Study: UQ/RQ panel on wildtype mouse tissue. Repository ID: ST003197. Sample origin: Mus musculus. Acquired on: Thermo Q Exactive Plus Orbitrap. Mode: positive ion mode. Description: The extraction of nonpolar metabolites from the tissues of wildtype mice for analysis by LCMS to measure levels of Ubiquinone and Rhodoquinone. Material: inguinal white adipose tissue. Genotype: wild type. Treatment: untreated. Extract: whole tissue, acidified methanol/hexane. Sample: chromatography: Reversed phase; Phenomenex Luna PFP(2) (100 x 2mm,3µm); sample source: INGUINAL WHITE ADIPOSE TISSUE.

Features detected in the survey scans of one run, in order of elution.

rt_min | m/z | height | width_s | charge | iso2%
4.91 | 984.3 | 1.3e4 | 9 | - | -
4.91 | 626.5 | 8.9e3 | 10 | - | -
4.92 | 665.6 | 3.0e4 | 5 | - | -
4.92 | 652.6 | 2.7e4 | 6 | - | -
4.92 | 982.3 | 2.6e4 | 36 | - | -
4.92 | 817.7 | 1.9e4 | 5 | - | -
4.92 | 782.7 | 1.7e4 | 16 | - | -
4.92 | 794.7 | 1.5e4 | 9 | - | -
4.92 | 779.6 | 1.4e4 | 10 | - | -
4.92 | 687.6 | 1.3e4 | 4 | - | -
4.92 | 606.5 | 1.0e4 | 7 | - | -
4.93 | 718.7 | 2.1e4 | 4 | 1 | -
4.93 | 609.6 | 1.8e4 | 6 | - | -
4.93 | 691.6 | 1.6e4 | 3 | - | -
4.93 | 643.4 | 1.2e4 | 18 | - | -
4.93 | 671.6 | 9.6e3 | 14 | - | -
4.94 | 746.0 | 2.9e4 | 3 | 1 | -
4.94 | 699.5 | 1.9e4 | 7 | - | -
4.94 | 705.0 | 1.5e4 | 3 | - | -
4.95 | 659.5 | 3.8e4 | 6 | - | -
4.95 | 746.6 | 3.4e4 | 4 | - | -
4.95 | 705.5 | 2.5e4 | 5 | - | -
4.95 | 745.6 | 2.1e4 | 10 | 1 | -
4.95 | 753.5 | 2.1e4 | 11 | - | -
4.95 | 845.7 | 1.9e4 | 6 | - | -
4.95 | 608.6 | 1.9e4 | 5 | - | -
4.95 | 733.0 | 1.9e4 | 3 | - | -
4.96 | 822.7 | 3.6e4 | 12 | - | -
4.96 | 801.6 | 3.3e4 | 5 | 1 | -
4.96 | 818.7 | 3.0e4 | 8 | - | -
4.96 | 692.5 | 2.1e4 | 3 | - | -
4.96 | 770.6 | 2.1e4 | 13 | - | -
4.96 | 796.6 | 2.0e4 | 7 | - | -
4.96 | 692.0 | 1.7e4 | 4 | 1 | -
4.96 | 983.3 | 1.6e4 | 28 | - | -
4.96 | 769.6 | 1.5e4 | 7 | - | -
4.96 | 655.6 | 1.2e4 | 6 | - | -
4.97 | 652.6 | 2.5e4 | 2 | - | -
4.97 | 633.5 | 2.4e4 | 5 | - | -
4.97 | 780.7 | 1.9e4 | 6 | - | -
4.97 | 773.7 | 1.5e4 | 7 | - | -
4.97 | 776.7 | 1.4e4 | 4 | - | -
4.98 | 615.5 | 3.9e4 | 4 | - | -
4.98 | 617.5 | 2.0e4 | 5 | 1 | -
4.98 | 656.5 | 1.5e4 | 9 | - | -
4.98 | 664.6 | 1.2e4 | 11 | 1 | -
4.99 | 647.6 | 2.3e4 | 4 | - | -
4.99 | 972.8 | 2.2e4 | 6 | - | -
5.00 | 766.5 | 2.9e4 | 25 | 1 | -
5.00 | 639.7 | 2.6e4 | 4 | - | -
5.00 | 672.5 | 2.4e4 | 34 | - | -
5.01 | 674.6 | 3.0e4 | 5 | 1 | 24
5.01 | 642.6 | 2.3e4 | 4 | - | -
5.01 | 668.6 | 1.1e4 | 15 | - | -
5.02 | 792.7 | 4.0e4 | 7 | 1 | -
5.02 | 807.7 | 2.3e4 | 12 | - | -
5.02 | 750.5 | 2.0e4 | 18 | - | -
5.02 | 694.5 | 1.9e4 | 6 | - | -
5.02 | 679.6 | 1.2e4 | 3 | - | -
5.02 | 855.2 | 1.1e4 | 4 | - | -
5.02 | 834.2 | 1.1e4 | 4 | - | -
5.03 | 602.5 | 3.9e4 | 4 | - | -
5.03 | 720.6 | 3.3e4 | 3 | 1 | -
5.03 | 732.7 | 1.7e4 | 4 | 1 | -
5.05 | 809.7 | 2.6e4 | 4 | - | -
5.05 | 725.6 | 2.2e4 | 4 | 1 | -
5.06 | 699.5 | 3.3e4 | 6 | 1 | -
5.06 | 774.6 | 1.5e4 | 5 | - | -
5.06 | 740.6 | 1.2e4 | 2 | - | -
5.06 | 698.7 | 1.0e4 | 5 | - | -
5.06 | 662.6 | 9.9e3 | 17 | - | -
5.07 | 659.5 | 2.0e4 | 7 | - | -
5.07 | 796.6 | 1.6e4 | 12 | - | -
5.07 | 670.6 | 1.5e4 | 6 | - | -
5.07 | 884.2 | 1.0e4 | 4 | - | -
5.08 | 639.7 | 3.1e4 | 4 | - | -
5.08 | 817.7 | 1.7e4 | 6 | - | -
5.08 | 780.7 | 1.5e4 | 8 | - | -
5.09 | 820.7 | 2.8e4 | 14 | 1 | -
5.09 | 751.5 | 2.1e4 | 14 | - | -
5.09 | 781.6 | 2.1e4 | 4 | - | -
5.09 | 774.6 | 1.8e4 | 6 | - | -
5.09 | 611.4 | 1.5e4 | 11 | - | -
5.09 | 982.8 | 1.3e4 | 8 | - | -
5.09 | 646.8 | 1.3e4 | 16 | - | -
5.10 | 615.6 | 3.5e4 | 7 | - | -
5.10 | 605.6 | 3.2e4 | 5 | - | -
5.10 | 752.5 | 2.8e4 | 68 | - | -
5.10 | 833.7 | 2.7e4 | 4 | - | -
5.10 | 657.5 | 2.6e4 | 16 | - | -
5.10 | 704.5 | 2.0e4 | 6 | - | -
5.10 | 810.1 | 1.5e4 | 5 | - | -
5.12 | 802.7 | 1.7e4 | 5 | - | -
5.13 | 819.7 | 2.8e4 | 10 | - | -
5.13 | 849.7 | 2.3e4 | 7 | - | -
5.13 | 635.6 | 2.3e4 | 4 | 1 | -
5.13 | 613.5 | 2.0e4 | 5 | - | -
5.13 | 913.2 | 1.9e4 | 6 | - | -
5.13 | 689.6 | 9.0e3 | 6 | - | -
5.14 | 799.7 | 1.5e4 | 8 | - | -
5.14 | 721.5 | 1.5e4 | 15 | - | -
5.14 | 794.7 | 1.3e4 | 10 | - | -
5.14 | 942.2 | 1.2e4 | 3 | - | -
5.15 | 613.6 | 3.5e4 | 14 | - | -
5.15 | 971.8 | 3.2e4 | 13 | - | -
5.15 | 659.5 | 3.0e4 | 9 | - | -
5.15 | 804.7 | 2.9e4 | 6 | - | -
5.15 | 645.5 | 2.9e4 | 49 | - | -
5.15 | 977.7 | 2.8e4 | 18 | - | -
5.15 | 778.7 | 2.6e4 | 6 | 1 | -
5.15 | 682.8 | 1.1e4 | 12 | - | -
5.16 | 617.5 | 3.7e4 | 3 | - | -
5.16 | 748.6 | 2.3e4 | 7 | - | -
5.16 | 825.7 | 2.2e4 | 6 | - | -
5.16 | 710.6 | 1.8e4 | 6 | - | -
5.17 | 615.5 | 3.5e4 | 4 | - | -
5.17 | 992.8 | 3.5e4 | 4 | 1 | -
5.17 | 797.6 | 2.1e4 | 4 | - | -
5.17 | 991.7 | 1.6e4 | 12 | - | -
5.17 | 765.6 | 1.2e4 | 12 | - | -
5.17 | 746.7 | 1.2e4 | 18 | - | -
5.17 | 797.1 | 1.0e4 | 2 | - | -
5.18 | 974.7 | 2.0e4 | 10 | - | -
5.18 | 604.6 | 1.8e4 | 4 | - | -
5.18 | 795.6 | 1.4e4 | 20 | - | -
5.18 | 656.6 | 1.2e4 | 6 | - | -
5.19 | 811.7 | 2.5e4 | 10 | - | -
5.19 | 833.6 | 1.2e4 | 12 | - | -
5.20 | 808.7 | 3.9e4 | 9 | - | -
5.20 | 657.5 | 2.3e4 | 6 | - | -
5.21 | 706.5 | 1.4e4 | 39 | - | -
5.23 | 932.8 | 3.4e4 | 6 | - | -
5.23 | 797.6 | 1.9e4 | 20 | - | -
5.23 | 782.7 | 1.1e4 | 8 | - | -
5.23 | 624.6 | 9.2e3 | 7 | - | -
5.23 | 662.7 | 8.9e3 | 9 | - | -
5.24 | 774.6 | 1.4e4 | 6 | - | -
5.24 | 743.6 | 1.3e4 | 10 | - | -
5.24 | 728.5 | 9.4e3 | 44 | - | -
5.25 | 824.7 | 2.1e4 | 13 | - | -
5.26 | 638.7 | 4.0e4 | 4 | - | -
5.26 | 646.8 | 1.7e4 | 14 | - | -
5.26 | 627.5 | 1.3e4 | 23 | - | -
5.26 | 645.6 | 1.2e4 | 7 | - | -
5.26 | 662.7 | 1.2e4 | 15 | - | -
5.26 | 798.7 | 1.0e4 | 14 | - | -
5.26 | 633.6 | 1.0e4 | 5 | - | -
5.26 | 678.7 | 9.8e3 | 15 | - | -
5.27 | 970.8 | 3.6e4 | 25 | - | -
5.27 | 837.7 | 3.5e4 | 3 | - | -
5.27 | 613.6 | 2.5e4 | 4 | - | -
5.27 | 611.6 | 1.4e4 | 4 | - | -
5.27 | 694.5 | 1.0e4 | 4 | - | -
5.28 | 744.6 | 1.5e4 | 14 | - | -
5.28 | 656.5 | 1.2e4 | 4 | - | -
5.29 | 809.6 | 3.5e4 | 6 | - | -
5.29 | 657.5 | 2.6e4 | 5 | - | -
5.29 | 655.6 | 1.0e4 | 5 | - | -
5.30 | 857.7 | 3.1e4 | 4 | - | -
5.30 | 783.6 | 2.9e4 | 8 | 1 | -
5.30 | 976.7 | 2.9e4 | 9 | - | -
5.30 | 821.7 | 2.8e4 | 5 | - | -
5.30 | 825.7 | 1.6e4 | 7 | - | -
5.30 | 668.6 | 1.2e4 | 14 | - | -
5.30 | 762.7 | 1.2e4 | 9 | - | -
5.30 | 742.6 | 1.1e4 | 12 | - | -
5.30 | 794.6 | 1.1e4 | 2 | - | -
5.30 | 667.7 | 9.8e3 | 4 | - | -
5.31 | 890.2 | 2.0e4 | 6 | 1 | -
5.31 | 994.8 | 1.5e4 | 14 | - | -
5.31 | 633.6 | 1.3e4 | 4 | - | -
5.32 | 902.2 | 1.7e4 | 6 | - | -
5.32 | 611.6 | 9.3e3 | 2 | - | -
5.33 | 948.7 | 3.7e4 | 21 | - | -
5.33 | 629.5 | 3.1e4 | 20 | - | -
5.33 | 613.6 | 3.1e4 | 4 | - | -
5.33 | 978.7 | 1.4e4 | 4 | - | -
5.33 | 736.7 | 1.2e4 | 6 | - | -
5.33 | 889.2 | 1.2e4 | 8 | - | -
5.33 | 983.3 | 9.6e3 | 6 | - | -
5.34 | 817.7 | 3.2e4 | 7 | 1 | -
5.34 | 979.7 | 3.1e4 | 17 | 1 | -
5.34 | 610.6 | 2.4e4 | 10 | 1 | -
5.34 | 903.2 | 2.2e4 | 10 | 1 | -
5.34 | 798.7 | 1.3e4 | 18 | - | -
5.34 | 698.8 | 1.2e4 | 25 | - | -
5.34 | 668.5 | 1.2e4 | 16 | - | -
5.35 | 806.7 | 3.5e4 | 6 | 1 | -
5.35 | 811.6 | 3.3e4 | 6 | - | -
5.35 | 831.7 | 2.1e4 | 9 | - | -
5.35 | 656.5 | 1.6e4 | 11 | - | -
5.35 | 782.7 | 1.2e4 | 12 | - | -
5.35 | 915.2 | 1.1e4 | 5 | - | -
5.36 | 861.7 | 4.0e4 | 6 | - | -
5.36 | 846.7 | 1.8e4 | 6 | - | -
5.36 | 710.6 | 1.5e4 | 4 | - | -
5.36 | 714.7 | 1.0e4 | 6 | - | -
5.37 | 613.5 | 2.4e4 | 4 | - | -
5.37 | 666.7 | 2.2e4 | 12 | 1 | -
5.37 | 835.7 | 2.0e4 | 3 | - | -
5.37 | 916.2 | 1.2e4 | 6 | - | -
5.38 | 851.7 | 2.3e4 | 5 | - | -
5.38 | 618.5 | 1.7e4 | 8 | - | -
5.39 | 655.5 | 2.7e4 | 43 | - | -
5.39 | 704.5 | 1.4e4 | 9 | - | -
5.39 | 820.7 | 8.9e3 | 15 | - | -
5.40 | 633.6 | 2.6e4 | 2 | - | -
5.40 | 994.8 | 2.2e4 | 5 | 1 | -
5.40 | 817.7 | 2.2e4 | 3 | - | -
5.40 | 846.7 | 1.7e4 | 5 | - | -
5.40 | 746.7 | 1.0e4 | 10 | - | -
5.40 | 652.6 | 9.9e3 | 8 | - | -
5.40 | 658.6 | 8.7e3 | 5 | - | -
5.41 | 608.6 | 4.0e4 | 3 | 1 | -
5.41 | 956.8 | 1.4e4 | 4 | - | -
5.41 | 725.5 | 1.0e4 | 8 | - | -
5.41 | 772.6 | 1.0e4 | 19 | - | -
5.41 | 624.5 | 9.3e3 | 9 | - | -
5.42 | 973.7 | 2.7e4 | 8 | - | -
5.44 | 619.5 | 2.2e4 | 7 | 1 | -
5.44 | 652.6 | 2.0e4 | 4 | - | -
5.44 | 621.5 | 1.8e4 | 2 | - | -
5.44 | 854.7 | 1.6e4 | 4 | - | -
5.44 | 696.5 | 1.6e4 | 16 | - | -
5.44 | 917.2 | 1.3e4 | 8 | - | -
5.44 | 696.7 | 1.2e4 | 10 | - | -
5.44 | 828.7 | 1.1e4 | 6 | - | -
5.44 | 714.7 | 9.6e3 | 6 | - | -
5.44 | 915.2 | 9.3e3 | 2 | - | -
5.45 | 930.2 | 1.3e4 | 7 | - | -
5.45 | 958.8 | 1.3e4 | 4 | - | -
5.45 | 835.7 | 1.1e4 | 6 | - | -
5.46 | 771.6 | 1.8e4 | 3 | - | -
5.46 | 774.6 | 1.5e4 | 22 | - | -
5.46 | 668.6 | 1.2e4 | 8 | - | -
5.46 | 643.5 | 1.0e4 | 37 | - | -
5.47 | 639.7 | 1.2e4 | 5 | - | -
5.48 | 704.5 | 1.6e4 | 8 | - | -
5.48 | 982.7 | 1.4e4 | 9 | - | -
5.48 | 931.2 | 1.2e4 | 4 | - | -
5.48 | 743.5 | 1.2e4 | 5 | - | -
5.48 | 697.5 | 9.8e3 | 12 | - | -
5.49 | 630.6 | 3.0e4 | 103 | - | -
5.51 | 852.8 | 4.0e4 | 14 | 1 | -
5.51 | 906.8 | 3.4e4 | 8 | - | -
5.51 | 875.8 | 3.2e4 | 4 | - | -
5.51 | 903.8 | 3.0e4 | 7 | - | -
5.52 | 771.6 | 1.3e4 | 6 | - | -
5.53 | 851.7 | 3.1e4 | 4 | - | -
5.53 | 644.5 | 2.9e4 | 12 | - | -
5.53 | 672.5 | 2.2e4 | 11 | - | -
5.53 | 978.7 | 1.8e4 | 19 | - | -
5.53 | 676.5 | 1.0e4 | 31 | - | -
5.54 | 610.2 | 2.9e4 | 22 | - | -
5.54 | 880.8 | 2.6e4 | 9 | - | -
5.54 | 853.7 | 2.1e4 | 7 | - | -
5.54 | 790.6 | 2.1e4 | 5 | 1 | -
5.54 | 661.5 | 1.3e4 | 5 | - | -
5.54 | 764.6 | 1.1e4 | 10 | - | -
5.54 | 730.7 | 9.5e3 | 49 | - | -
5.55 | 905.2 | 1.1e4 | 3 | - | -
5.56 | 657.5 | 2.2e4 | 4 | - | -
5.56 | 797.6 | 1.4e4 | 22 | 1 | -
5.56 | 880.2 | 1.4e4 | 4 | - | -
5.57 | 821.7 | 3.5e4 | 6 | 1 | -
5.57 | 845.7 | 3.3e4 | 6 | - | -
5.57 | 795.6 | 2.6e4 | 6 | 1 | -
5.57 | 790.7 | 2.4e4 | 4 | 1 | -
5.57 | 934.2 | 1.7e4 | 6 | 1 | -
5.58 | 811.6 | 4.0e4 | 9 | 1 | -
5.58 | 834.7 | 3.0e4 | 6 | - | -
5.58 | 766.5 | 2.5e4 | 15 | - | -
5.58 | 825.7 | 1.9e4 | 6 | 1 | -
5.58 | 893.2 | 1.9e4 | 6 | 1 | -
5.58 | 906.2 | 1.7e4 | 6 | - | -
5.58 | 769.6 | 1.7e4 | 6 | - | -
5.58 | 921.2 | 1.4e4 | 7 | - | -
5.58 | 947.2 | 1.3e4 | 2 | 1 | -
5.58 | 771.6 | 1.1e4 | 12 | - | -
5.59 | 785.6 | 3.8e4 | 7 | 1 | -
5.59 | 672.4 | 3.7e4 | 4 | - | -
5.59 | 610.6 | 2.5e4 | 17 | 1 | -
5.59 | 970.8 | 2.4e4 | 11 | - | -
5.59 | 831.7 | 2.2e4 | 6 | - | -
5.59 | 764.7 | 1.9e4 | 4 | 1 | -
5.59 | 646.7 | 1.5e4 | 6 | - | -
5.59 | 781.6 | 1.0e4 | 43 | - | -
5.60 | 622.7 | 3.0e4 | 4 | 1 | -
5.60 | 832.8 | 1.9e4 | 4 | - | -
5.60 | 656.5 | 1.4e4 | 10 | - | -
5.60 | 794.6 | 1.3e4 | 19 | - | -
5.60 | 914.2 | 1.1e4 | 3 | - | -
5.60 | 743.5 | 9.4e3 | 7 | - | -
5.60 | 763.5 | 9.0e3 | 34 | - | -
5.61 | 867.2 | 9.8e3 | 5 | - | -
5.62 | 615.6 | 4.0e4 | 39 | 1 | -
5.62 | 861.7 | 3.8e4 | 14 | - | -
5.62 | 659.5 | 1.8e4 | 6 | - | -
5.62 | 704.5 | 1.2e4 | 3 | - | -
5.62 | 652.6 | 1.1e4 | 6 | - | -
5.62 | 804.6 | 9.4e3 | 13 | - | -
5.63 | 974.9 | 1.7e4 | 9 | - | -
5.63 | 905.2 | 1.3e4 | 7 | - | -
5.63 | 758.6 | 1.2e4 | 7 | - | -
5.63 | 743.5 | 8.9e3 | 7 | - | -
5.64 | 628.5 | 3.0e4 | 29 | - | -
5.64 | 831.8 | 2.2e4 | 4 | - | -
5.64 | 808.7 | 1.9e4 | 4 | 1 | -
5.64 | 646.7 | 1.4e4 | 10 | - | -
5.64 | 664.6 | 1.2e4 | 6 | - | -
5.64 | 668.6 | 1.2e4 | 15 | - | -
5.64 | 919.2 | 1.0e4 | 4 | - | -
5.65 | 704.5 | 1.7e4 | 2 | - | -
5.65 | 696.6 | 9.6e3 | 13 | - | -
5.66 | 674.5 | 1.3e4 | 12 | - | -
5.66 | 662.7 | 9.6e3 | 18 | - | -
5.67 | 829.6 | 2.0e4 | 5 | - | -
5.68 | 993.7 | 3.4e4 | 12 | - | -
5.68 | 613.6 | 2.6e4 | 7 | - | -
5.68 | 854.7 | 1.6e4 | 3 | - | -
5.68 | 664.7 | 1.0e4 | 7 | - | -
5.68 | 624.5 | 1.0e4 | 6 | - | -
5.69 | 945.8 | 3.3e4 | 5 | - | -
5.69 | 972.8 | 2.4e4 | 6 | 1 | -
5.69 | 644.5 | 2.4e4 | 7 | - | -
5.69 | 780.6 | 8.9e3 | 9 | - | -
5.70 | 836.7 | 1.3e4 | 6 | - | -
5.70 | 704.5 | 1.3e4 | 2 | - | -
5.71 | 665.5 | 3.9e4 | 3 | 1 | -
5.71 | 623.5 | 3.0e4 | 6 | 1 | 23
5.72 | 617.5 | 2.2e4 | 10 | - | -
5.72 | 994.7 | 1.5e4 | 16 | - | -
5.72 | 698.8 | 1.1e4 | 23 | - | -
5.72 | 817.5 | 9.9e3 | 12 | - | -
5.73 | 904.7 | 3.5e4 | 11 | - | -
5.73 | 882.8 | 2.4e4 | 3 | - | -
5.73 | 825.6 | 1.6e4 | 13 | - | -
5.74 | 673.5 | 2.4e4 | 23 | - | -
5.74 | 610.6 | 2.4e4 | 10 | 1 | -
5.74 | 629.5 | 2.2e4 | 6 | - | -
5.74 | 697.5 | 9.4e3 | 15 | - | -
5.75 | 950.8 | 3.1e4 | 7 | - | -
5.75 | 983.7 | 2.2e4 | 12 | - | -
5.75 | 621.5 | 1.9e4 | 5 | - | -
5.75 | 919.2 | 1.7e4 | 6 | - | -
5.75 | 698.4 | 1.6e4 | 10 | - | -
5.75 | 820.6 | 1.2e4 | 10 | - | -
5.76 | 932.8 | 2.6e4 | 7 | - | -
5.76 | 972.8 | 1.3e4 | 3 | - | -
5.77 | 621.6 | 1.5e4 | 7 | - | -
5.77 | 618.5 | 1.1e4 | 10 | - | -
5.78 | 974.8 | 1.2e4 | 4 | - | -
5.78 | 995.7 | 1.1e4 | 13 | - | -
5.79 | 906.8 | 3.3e4 | 14 | - | -
5.79 | 930.8 | 1.8e4 | 6 | - | -
5.79 | 932.2 | 1.6e4 | 5 | - | -
5.79 | 933.2 | 1.5e4 | 7 | - | -
5.79 | 649.5 | 1.5e4 | 5 | - | -
5.80 | 724.5 | 9.3e3 | 10 | - | -
5.81 | 636.7 | 3.1e4 | 4 | 1 | -
5.81 | 657.5 | 2.3e4 | 6 | - | -
5.81 | 623.5 | 2.1e4 | 4 | - | -
5.81 | 984.7 | 1.7e4 | 20 | - | -
5.81 | 829.6 | 1.1e4 | 4 | - | -
5.81 | 946.2 | 1.0e4 | 4 | - | -
5.81 | 662.5 | 9.3e3 | 25 | - | -
5.81 | 802.8 | 9.0e3 | 4 | - | -
5.82 | 659.5 | 1.6e4 | 12 | - | -
5.82 | 774.6 | 1.4e4 | 28 | - | -
5.82 | 907.2 | 1.2e4 | 5 | - | -
5.82 | 920.2 | 1.2e4 | 10 | - | -
5.82 | 622.6 | 9.6e3 | 6 | - | -
5.83 | 846.7 | 1.5e4 | 4 | - | -
5.83 | 856.7 | 1.1e4 | 4 | - | -
5.84 | 818.7 | 1.9e4 | 3 | - | -
5.84 | 743.5 | 9.8e3 | 6 | - | -
5.86 | 956.7 | 2.7e4 | 6 | - | -
5.86 | 656.5 | 1.4e4 | 8 | - | -
5.86 | 633.6 | 1.3e4 | 14 | - | -
5.87 | 657.5 | 2.7e4 | 4 | - | -
5.87 | 629.5 | 2.2e4 | 8 | - | -
5.88 | 854.7 | 3.4e4 | 6 | 1 | -
5.88 | 648.4 | 3.0e4 | 12 | - | -
5.88 | 766.5 | 2.4e4 | 22 | - | -
5.88 | 622.4 | 1.9e4 | 10 | - | -
5.88 | 929.2 | 1.2e4 | 8 | - | -
5.89 | 882.2 | 1.8e4 | 10 | 1 | -
5.89 | 833.6 | 1.0e4 | 2 | - | -
5.90 | 674.4 | 3.7e4 | 8 | 1 | -
5.90 | 827.7 | 2.9e4 | 6 | 1 | -
5.90 | 910.2 | 2.1e4 | 12 | 1 | -
5.90 | 895.2 | 2.0e4 | 10 | 1 | -
5.90 | 610.6 | 1.9e4 | 4 | - | -
5.90 | 924.2 | 1.8e4 | 11 | - | -
5.90 | 916.2 | 1.8e4 | 9 | - | -
5.90 | 689.5 | 1.4e4 | 28 | - | -
5.90 | 847.7 | 1.3e4 | 4 | 1 | -
5.90 | 817.5 | 1.0e4 | 7 | - | -
5.91 | 949.2 | 1.7e4 | 7 | 1 | -
5.91 | 908.2 | 1.4e4 | 15 | - | -
